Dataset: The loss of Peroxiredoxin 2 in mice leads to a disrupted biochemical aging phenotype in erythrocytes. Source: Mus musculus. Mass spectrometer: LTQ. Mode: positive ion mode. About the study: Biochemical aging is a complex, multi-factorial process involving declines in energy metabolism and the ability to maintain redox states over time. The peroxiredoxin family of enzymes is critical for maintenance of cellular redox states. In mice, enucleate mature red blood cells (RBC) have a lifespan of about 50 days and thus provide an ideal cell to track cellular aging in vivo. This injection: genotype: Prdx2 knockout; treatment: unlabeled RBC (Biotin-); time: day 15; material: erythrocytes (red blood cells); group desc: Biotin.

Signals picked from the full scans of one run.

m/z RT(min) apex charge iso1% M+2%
283.7 6.24 2.6e4 - - -
551.5 6.24 2.5e4 - - -
322.6 6.24 2.3e4 - - -
485.4 6.24 2.3e4 - - -
819.4 6.24 2.3e4 - - -
443.4 6.24 2.1e4 - - -
745.4 6.24 1.9e4 - - -
284.8 6.24 1.8e4 - - -
334.1 6.24 1.7e4 - - -
444.3 6.24 1.6e4 - - -
563.7 6.24 1.6e4 - - -
477.9 6.25 7.8e4 1 50 -
279.1 6.25 7.5e4 - - -
519.1 6.25 6.5e4 - - -
725.3 6.25 5.8e4 - - -
323.1 6.25 4.3e4 - - -
520.0 6.25 3.8e4 - - -
534.3 6.25 3.6e4 - - -
226.2 6.25 3.3e4 - - -
241.1 6.25 3.0e4 - - -
524.2 6.25 2.7e4 - - -
548.4 6.25 2.7e4 - - -
739.9 6.25 2.4e4 - - -
496.1 6.25 2.4e4 - - -
461.3 6.25 2.2e4 - - -
650.5 6.25 1.8e4 - - -
701.2 6.25 1.6e4 - - -
462.2 6.25 1.5e4 - - -
358.1 6.25 1.5e4 - - -
432.3 6.26 4.3e4 - - -
468.1 6.26 4.3e4 - - -
294.1 6.26 3.5e4 - - -
318.1 6.26 3.4e4 - - -
100.2 6.26 3.3e4 - - -
220.9 6.26 3.1e4 - - -
738.3 6.26 2.9e4 - - -
849.5 6.26 2.9e4 - - -
821.9 6.26 2.7e4 - - -
842.9 6.26 2.5e4 - - -
889.7 6.26 2.5e4 - - -
790.3 6.26 2.4e4 - - -
734.6 6.26 2.2e4 - - -
547.3 6.26 1.8e4 - - -
475.9 6.26 1.6e4 - - -
277.2 6.26 1.6e4 - - -
499.2 6.26 1.3e4 - - -
917.6 6.26 1.2e4 - - -
536.3 6.26 1.1e4 - - -
898.7 6.26 1.1e4 - - -
824.8 6.26 8.3e4 1 80 -
807.7 6.26 7.6e4 - - -
835.4 6.26 5.6e4 - - -
442.4 6.26 5.4e4 - - -
850.2 6.26 4.8e4 - - -
527.2 6.26 3.9e4 - - -
320.6 6.26 3.4e4 - - -
533.1 6.26 3.4e4 - - -
796.4 6.26 3.4e4 - - -
822.7 6.26 3.4e4 - - -
799.7 6.26 2.9e4 - - -
340.4 6.26 2.8e4 - - -
529.2 6.26 2.8e4 - - -
273.2 6.26 2.8e4 - - -
192.9 6.26 2.7e4 - - -
880.7 6.26 2.6e4 - - -
528.1 6.26 2.5e4 - - -
282.6 6.26 2.5e4 - - -
368.4 6.26 2.4e4 - - -
389.7 6.26 2.2e4 - - -
317.2 6.26 1.8e4 - - -
311.1 6.26 1.6e4 - - -
227.4 6.26 1.4e4 - - -
654.9 6.26 1.4e4 - - -
884.5 6.26 1.4e4 - - -
718.1 6.26 1.2e4 - - -
501.8 6.26 1.1e4 - - -
306.5 6.27 5.5e4 - - -
823.6 6.27 4.8e4 - - -
841.5 6.27 4.6e4 - - -
446.9 6.27 4.2e4 - - -
329.2 6.27 4.2e4 - - -
297.1 6.27 3.1e4 - - -
428.1 6.27 3.1e4 - - -
237.1 6.27 3.0e4 - - -
605.7 6.27 2.4e4 - - -
793.4 6.27 2.3e4 1 70 -
316.2 6.27 2.0e4 - - -
342.8 6.27 1.9e4 - - -
865.6 6.27 1.9e4 - - -
537.4 6.27 1.8e4 - - -
890.2 6.27 1.7e4 - - -
458.2 6.27 1.7e4 - - -
378.3 6.27 1.6e4 - - -
630.9 6.27 1.4e4 - - -
704.3 6.27 1.4e4 - - -
493.3 6.27 1.2e4 - - -
609.3 6.27 1.0e4 - - -
179.1 6.28 7.2e4 - - -
318.8 6.28 3.3e4 - - -
450.1 6.28 3.1e4 - - -
242.1 6.28 2.7e4 - - -
754.4 6.28 2.0e4 - - -
405.4 6.28 1.6e4 - - -
846.4 6.28 1.4e4 - - -
207.9 6.28 8.3e4 - - -
234.1 6.28 8.0e4 - - -
300.0 6.28 2.7e4 - - -
235.1 6.28 2.5e4 - - -
408.2 6.28 1.9e4 - - -
872.1 6.28 1.4e4 - - -
218.1 6.29 3.3e4 - - -
838.2 6.29 1.9e4 - - -
315.0 6.29 1.4e4 - - -
448.2 6.29 1.1e4 - - -
339.2 6.29 1.1e4 - - -
174.2 6.30 9.0e4 - - -
203.0 6.30 7.5e4 - - -
219.0 6.30 3.3e4 - - -
233.1 6.30 2.6e4 - - -
341.2 6.30 1.2e4 - - -
409.6 6.30 5.6e4 - - -
546.1 6.30 3.4e4 - - -
326.8 6.30 3.1e4 - - -
312.9 6.30 2.6e4 - - -
322.0 6.30 2.5e4 - - -
413.6 6.30 1.6e4 - - -
577.9 6.30 1.2e4 - - -
372.4 6.30 1.2e4 - - -
246.0 6.31 7.9e4 1 29 -
245.1 6.31 3.7e4 - - -
289.0 6.31 2.1e4 - - -
366.8 6.31 1.9e4 - - -
314.2 6.31 1.3e4 - - -
343.4 6.31 1.1e4 - - -
299.0 6.32 2.9e4 - - -
261.0 6.32 1.7e4 - - -
410.1 6.32 6.6e4 - - -
215.1 6.32 3.4e4 - - -
216.1 6.32 2.6e4 - - -
185.1 6.33 8.9e4 - - -
355.2 6.33 6.8e4 - - -
255.1 6.33 3.4e4 - - -
283.1 6.33 3.2e4 - - -
230.1 6.33 2.9e4 - - -
254.0 6.33 2.8e4 - - -
231.1 6.33 2.6e4 - - -
239.1 6.33 2.3e4 - - -
243.1 6.33 2.3e4 - - -
338.8 6.33 1.8e4 - - -
359.2 6.33 1.7e4 - - -
292.0 6.33 1.5e4 - - -
350.7 6.33 1.2e4 - - -
371.3 6.33 1.1e4 - - -
172.0 6.34 8.8e4 - - -
229.1 6.34 6.1e4 - - -
256.1 6.34 4.0e4 - - -
188.0 6.34 3.7e4 - - -
220.0 6.34 2.9e4 - - -
228.1 6.34 2.5e4 - - -
262.0 6.34 2.3e4 - - -
311.3 6.34 2.2e4 - - -
274.1 6.34 2.2e4 - - -
415.4 6.34 1.0e4 - - -
147.1 6.34 6.7e4 - - -
805.3 6.34 6.1e4 - - -
284.0 6.34 2.5e4 - - -
258.0 6.34 2.2e4 - - -
427.1 6.34 1.9e4 - - -
140.2 6.34 1.9e4 - - -
308.0 6.34 1.8e4 - - -
281.1 6.34 1.8e4 - - -
288.1 6.34 1.8e4 - - -
266.1 6.34 1.5e4 - - -
381.4 6.34 1.0e4 - - -
184.1 6.35 7.3e4 - - -
136.1 6.35 6.7e4 - - -
171.2 6.35 5.9e4 - - -
353.6 6.35 5.4e4 - - -
409.3 6.35 3.9e4 - - -
298.0 6.35 3.6e4 - - -
192.0 6.35 3.1e4 - - -
257.0 6.35 3.0e4 - - -
337.9 6.35 2.9e4 - - -
138.2 6.35 2.7e4 - - -
272.1 6.35 2.2e4 - - -
285.0 6.35 2.2e4 - - -
116.2 6.35 1.9e4 - - -
238.0 6.35 1.8e4 - - -
248.0 6.35 1.6e4 - - -
224.0 6.36 6.2e4 - - -
137.1 6.36 3.8e4 - - -
259.2 6.36 2.9e4 - - -
146.1 6.36 2.6e4 - - -
312.0 6.36 2.1e4 - - -
340.1 6.36 1.6e4 - - -
202.0 6.36 7.5e4 - - -
210.9 6.36 4.6e4 - - -
214.1 6.36 2.9e4 - - -
118.2 6.36 2.1e4 - - -
331.2 6.36 1.4e4 - - -
393.1 6.36 1.3e4 - - -
454.8 6.36 1.1e4 - - -
124.1 6.37 7.8e4 - - -
286.1 6.37 2.6e4 - - -
390.4 6.37 1.6e4 - - -
526.2 6.38 3.1e4 - - -
244.1 6.38 2.4e4 - - -
468.8 6.38 2.2e4 - - -
336.1 6.38 1.9e4 - - -
346.4 6.38 1.2e4 - - -
333.0 6.38 1.1e4 - - -
209.1 6.38 5.4e4 - - -
412.6 6.38 2.5e4 - - -
316.0 6.38 1.6e4 - - -
364.9 6.38 1.3e4 - - -
309.0 6.39 3.5e4 - - -
425.8 6.39 2.7e4 - - -
344.0 6.39 1.4e4 - - -
340.4 6.39 1.4e4 - - -
454.0 6.39 1.4e4 - - -
540.1 6.39 1.3e4 - - -
183.1 6.40 5.1e4 - - -
170.1 6.40 4.3e4 - - -
805.7 6.40 3.9e4 - - -
375.3 6.40 2.3e4 - - -
126.2 6.40 1.7e4 - - -
345.5 6.40 1.1e4 - - -
295.0 6.40 3.2e4 - - -
287.0 6.40 2.2e4 - - -
158.2 6.40 1.8e4 - - -
388.3 6.40 1.0e4 - - -
162.1 6.41 3.3e4 - - -
310.0 6.41 2.3e4 - - -
331.0 6.41 2.0e4 - - -
311.0 6.41 1.7e4 - - -
320.1 6.41 1.3e4 - - -
339.1 6.41 1.1e4 - - -
134.2 6.42 2.7e4 - - -
144.2 6.42 2.3e4 - - -
156.2 6.42 1.8e4 - - -
363.7 6.42 1.6e4 - - -
253.1 6.42 2.0e4 - - -
329.1 6.42 1.9e4 - - -
128.2 6.42 1.8e4 - - -
125.2 6.42 1.4e4 - - -
369.3 6.43 4.9e4 - - -
527.1 6.44 2.1e4 - - -
264.0 6.44 1.6e4 - - -
405.0 6.45 1.1e4 - - -
259.8 6.46 4.7e4 - - -
193.2 6.46 4.0e4 - - -
142.2 6.46 1.3e4 - - -
382.2 6.46 1.2e4 - - -
370.3 6.47 2.0e4 - - -
297.0 6.49 1.9e4 - - -
323.5 6.49 1.4e4 - - -
410.7 6.50 3.8e4 - - -
426.2 6.50 1.8e4 - - -
407.4 6.50 1.2e4 - - -
482.8 6.51 1.9e4 - - -
322.6 6.55 1.3e4 - - -
209.2 6.57 5.6e4 - - -
131.1 6.57 2.6e4 - - -
148.2 6.58 7.3e4 - - -
120.2 6.58 1.5e4 - - -
122.2 6.58 1.2e4 - - -
123.2 6.62 4.4e4 - - -
126.2 6.62 2.1e4 - - -
132.2 6.62 2.0e4 - - -
106.2 6.62 1.9e4 - - -
410.6 6.65 2.2e4 - - -
115.2 6.66 2.7e4 - - -
805.4 6.66 1.3e4 - - -
195.2 6.71 7.7e4 - - -
126.2 6.73 2.2e4 - - -
329.6 6.75 1.3e4 - - -
410.9 6.78 1.4e4 - - -
394.5 6.79 8.2e4 - - -
104.2 6.85 3.6e4 - - -
336.7 6.85 2.7e4 - - -
113.2 6.85 1.6e4 - - -
411.2 6.87 2.7e4 - - -
126.1 6.88 2.6e4 - - -
410.8 6.88 2.2e4 - - -
209.2 6.89 2.9e4 - - -
216.3 6.91 1.6e4 - - -
312.4 7.02 1.1e4 - - -
411.6 7.02 2.2e4 - - -
354.2 7.08 2.0e4 1 25 -
336.7 7.10 2.1e4 1 34 -
805.6 7.12 1.5e4 - - -
806.1 7.13 1.2e4 - - -
412.0 7.14 1.7e4 - - -
410.5 7.19 1.5e4 - - -
411.2 7.22 2.5e4 1 39 -
278.3 7.22 1.6e4 - - -
337.0 7.22 1.6e4 1 21 -
410.0 7.28 1.1e4 - - -
411.8 7.34 1.8e4 - - -
278.3 7.39 1.9e4 - - -
